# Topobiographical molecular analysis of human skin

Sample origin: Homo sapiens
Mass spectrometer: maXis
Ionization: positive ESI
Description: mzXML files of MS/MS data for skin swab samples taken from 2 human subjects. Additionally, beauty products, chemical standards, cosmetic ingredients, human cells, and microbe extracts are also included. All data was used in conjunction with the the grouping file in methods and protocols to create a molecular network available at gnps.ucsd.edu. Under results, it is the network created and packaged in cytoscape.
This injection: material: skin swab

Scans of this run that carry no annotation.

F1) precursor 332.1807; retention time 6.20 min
105.033   51; 106.041   8; 136.005   5; 148.895   6; 149.021   5; 149.060   100; 150.064   17; 178.999   5; 215.112   6; 314.138   6

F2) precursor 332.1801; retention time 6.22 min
105.033   28; 106.040   4; 140.940   6; 149.059   100; 150.064   31; 180.863   4; 193.149   6; 268.016   4; 289.246   4; 326.874   4

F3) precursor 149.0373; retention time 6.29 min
79.938   15; 93.030   12; 105.034   59; 105.966   15; 106.039   10; 114.943   11; 121.029   100; 129.953   15

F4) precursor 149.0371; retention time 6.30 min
92.058   16; 105.032   100; 109.100   16; 121.029   30; 122.034   28; 124.084   28

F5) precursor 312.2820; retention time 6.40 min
105.033   24; 111.115   9; 121.101   12; 125.135   7; 135.117   23; 137.130   11; 149.059   100; 219.211   29; 237.222   18; 279.234   15

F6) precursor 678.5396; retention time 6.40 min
133.086   6; 291.221   5; 337.104   56; 338.106   8; 365.137   100; 366.137   22; 367.143   6; 410.997   5; 661.448   6; 662.457   5

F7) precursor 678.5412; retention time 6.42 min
133.088   7; 221.138   4; 247.202   3; 309.192   4; 337.104   33; 338.108   6; 365.136   100; 366.142   19; 661.448   8; 662.466   7

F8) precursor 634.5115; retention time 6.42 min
101.063   40; 117.096   37; 133.082   60; 168.112   40; 175.135   57; 178.133   41; 337.106   100; 529.378   41; 617.424   83; 618.425   77

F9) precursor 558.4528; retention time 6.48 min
111.071   46; 133.086   97; 430.838   49; 549.888   85; 550.387   100; 551.387   63; 552.364   55; 552.876   46; 556.344   65; 556.849   86

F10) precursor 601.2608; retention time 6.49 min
113.063   19; 117.091   16; 127.152   28; 155.099   16; 210.117   23; 222.132   16; 261.104   21; 365.133   100; 572.331   19; 594.900   20

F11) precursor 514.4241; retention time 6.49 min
177.118   37; 336.871   25; 417.237   29; 431.318   26; 489.011   21; 505.863   100; 506.360   37; 508.341   23; 512.323   23; 512.839   36

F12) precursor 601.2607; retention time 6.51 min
133.086   33; 175.133   31; 177.110   52; 178.117   32; 233.080   40; 234.132   36; 243.153   43; 261.108   84; 310.025   37; 365.132   100
